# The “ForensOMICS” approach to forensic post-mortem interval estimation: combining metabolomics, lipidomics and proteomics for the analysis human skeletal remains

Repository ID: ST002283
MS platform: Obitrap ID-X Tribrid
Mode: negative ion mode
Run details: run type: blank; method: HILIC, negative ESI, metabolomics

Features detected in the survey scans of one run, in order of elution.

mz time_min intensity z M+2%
750.127 1.62 5.1e4 - -
468.970 1.62 4.4e4 - -
445.976 1.62 4.1e4 - -
751.128 1.62 4.0e4 1 32
493.069 1.62 2.3e4 1 -
877.140 1.62 1.9e4 - -
635.480 1.62 1.8e4 1 -
729.104 1.62 1.1e4 - -
575.088 1.62 9.1e3 - -
662.993 1.63 1.3e4 - -
166.040 1.63 1.3e4 - -
650.995 1.63 1.3e4 - -
284.114 1.63 9.7e3 - -
523.082 1.63 8.0e3 - -
302.966 1.64 1.5e4 - -
579.010 1.64 1.1e4 - -
149.010 1.64 9.3e3 - -
676.108 1.64 6.0e4 1 33
559.025 1.64 4.8e4 - -
703.446 1.64 3.6e4 1 -
422.971 1.64 2.9e4 - -
727.106 1.64 2.6e4 - -
577.088 1.64 2.5e4 1 -
683.000 1.64 2.5e4 - -
241.039 1.64 1.9e4 - -
434.103 1.64 1.5e4 - -
173.409 1.64 1.5e4 - -
342.980 1.64 1.4e4 - -
522.083 1.64 1.1e4 - -
428.236 1.64 1.1e4 - -
375.042 1.64 1.1e4 - -
597.938 1.64 9.9e3 - -
499.072 1.64 9.7e3 - -
667.469 1.64 8.1e3 - -
581.049 1.64 7.9e3 - -
728.449 1.64 7.8e3 - -
669.024 1.64 7.4e3 - -
651.474 1.64 7.3e3 - -
600.998 1.65 4.9e4 1 -
424.966 1.65 4.0e4 - -
547.941 1.65 2.8e4 - -
781.462 1.65 2.0e4 1 -
470.989 1.65 1.7e4 - -
746.460 1.65 1.4e4 1 -
112.989 1.65 1.3e4 - -
317.139 1.65 1.1e4 - -
927.065 1.65 1.1e4 - -
444.224 1.65 9.0e3 - -
264.160 1.65 2.2e4 - -
951.087 1.66 5.6e4 1 -
440.998 1.66 5.5e4 1 -
487.003 1.66 5.1e4 1 -
374.969 1.66 4.9e4 - -
713.475 1.66 4.9e4 1 17
433.102 1.66 4.0e4 - -
427.234 1.66 3.8e4 - -
876.937 1.66 3.6e4 - -
387.097 1.66 3.2e4 1 -
415.348 1.66 3.0e4 - -
898.919 1.66 2.5e4 - -
489.214 1.66 2.5e4 - -
934.990 1.66 2.5e4 - -
559.002 1.66 2.4e4 - -
521.083 1.66 2.3e4 - -
926.993 1.66 2.1e4 - -
854.971 1.66 1.9e4 - -
597.002 1.66 1.9e4 - -
728.107 1.66 1.8e4 - -
613.112 1.66 1.6e4 - -
583.119 1.66 1.6e4 - -
787.019 1.66 1.5e4 - -
705.445 1.66 1.5e4 - -
510.950 1.66 1.5e4 - -
530.951 1.66 1.3e4 - -
795.203 1.66 1.3e4 - -
734.137 1.66 1.3e4 - -
316.983 1.66 1.2e4 - -
937.033 1.66 1.2e4 - -
446.085 1.66 1.2e4 - -
336.989 1.66 1.2e4 - -
605.090 1.66 1.0e4 - -
398.951 1.66 9.8e3 - -
485.283 1.66 9.1e3 - -
218.986 1.66 8.9e3 - -
598.938 1.66 8.6e3 - -
501.069 1.66 8.5e3 - -
465.093 1.66 7.7e3 - -
330.980 1.66 5.8e4 - -
480.954 1.66 5.3e4 - -
508.954 1.66 4.4e4 - -
548.942 1.66 4.3e4 - -
536.949 1.66 4.0e4 - -
619.027 1.66 3.5e4 - -
359.084 1.66 3.5e4 - -
346.975 1.66 2.6e4 - -
586.932 1.66 2.5e4 - -
426.982 1.66 2.2e4 - -
509.101 1.66 2.2e4 1 30
502.979 1.66 2.1e4 - -
621.043 1.66 2.1e4 - -
103.243 1.66 2.1e4 - -
406.976 1.66 2.0e4 - -
808.950 1.66 1.9e4 - -
585.013 1.66 1.9e4 - -
103.241 1.66 1.9e4 - -
628.979 1.66 1.7e4 - -
475.962 1.66 1.6e4 - -
464.969 1.66 1.6e4 - -
381.247 1.66 1.5e4 - -
534.015 1.66 1.4e4 - -
867.003 1.66 1.4e4 - -
733.137 1.66 1.3e4 - -
596.962 1.66 1.2e4 - -
281.139 1.66 1.2e4 - -
618.964 1.66 1.2e4 - -
185.082 1.66 1.1e4 - -
584.119 1.66 1.0e4 - -
146.957 1.66 8.2e3 - -
349.055 1.66 7.7e3 - -
506.205 1.66 7.4e3 - -
315.075 1.66 3.3e4 - -
557.056 1.67 1.0e4 - -
525.000 1.67 1.3e4 - -
998.977 1.67 1.2e4 - -
557.201 1.67 7.2e3 - -
314.079 1.68 5.8e4 - -
148.953 1.68 4.6e4 - -
526.959 1.68 2.9e4 - -
458.957 1.68 2.5e4 - -
901.092 1.68 2.4e4 1 -
570.965 1.68 2.4e4 - -
408.991 1.68 1.9e4 - -
566.966 1.68 1.8e4 - -
373.063 1.68 1.6e4 - -
529.281 1.68 1.3e4 - -
863.017 1.68 1.2e4 - -
941.013 1.68 1.1e4 - -
360.085 1.68 9.5e3 - -
963.037 1.68 9.1e3 - -
887.038 1.68 8.8e3 - -
904.072 1.68 6.8e4 1 -
977.090 1.68 6.8e4 1 59
827.073 1.68 5.5e4 1 -
376.985 1.68 4.9e4 - -
932.984 1.68 4.7e4 1 -
389.076 1.68 4.3e4 1 -
758.953 1.68 3.5e4 - -
410.604 1.68 2.7e4 - -
321.210 1.68 2.7e4 - -
364.932 1.68 2.6e4 - -
408.975 1.68 2.6e4 - -
367.231 1.68 2.5e4 1 -
939.016 1.68 2.4e4 - -
876.995 1.68 1.9e4 - -
286.992 1.68 1.6e4 - -
830.932 1.68 1.3e4 - -
503.001 1.68 1.1e4 - -
324.973 1.68 1.0e4 - -
649.039 1.68 8.3e3 - -
361.023 1.69 2.4e4 - -
403.306 1.69 1.3e4 - -
252.063 1.69 7.6e3 - -
660.118 1.69 7.3e3 - -
439.270 1.69 1.3e4 - -
443.016 1.69 1.3e4 - -
780.935 1.69 1.2e4 - -
737.023 1.69 8.7e3 - -
512.038 1.69 8.5e3 - -
427.050 1.69 8.2e3 - -
364.974 1.70 5.6e4 - -
430.957 1.70 5.2e4 - -
889.019 1.70 3.5e4 1 57
372.066 1.70 3.1e4 - -
569.031 1.70 3.1e4 - -
240.990 1.70 2.1e4 - -
208.098 1.70 2.0e4 - -
372.312 1.70 2.0e4 - -
425.053 1.70 1.6e4 - -
533.010 1.70 1.6e4 - -
415.270 1.70 1.1e4 - -
391.001 1.70 1.0e4 - -
296.978 1.70 4.7e4 - -
518.971 1.70 4.6e4 1 57
435.082 1.70 3.4e4 1 -
459.008 1.70 2.9e4 - -
906.063 1.70 2.0e4 - -
530.990 1.70 1.8e4 - -
335.123 1.70 1.4e4 - -
486.953 1.70 6.0e4 - -
703.057 1.70 5.0e4 1 -
653.087 1.70 4.3e4 - -
476.963 1.70 3.9e4 - -
585.099 1.70 2.5e4 - -
980.077 1.70 2.5e4 - -
981.063 1.70 2.4e4 - -
535.016 1.70 2.2e4 - -
817.002 1.70 2.1e4 - -
571.046 1.70 2.0e4 - -
813.021 1.70 1.9e4 - -
839.023 1.70 1.9e4 - -
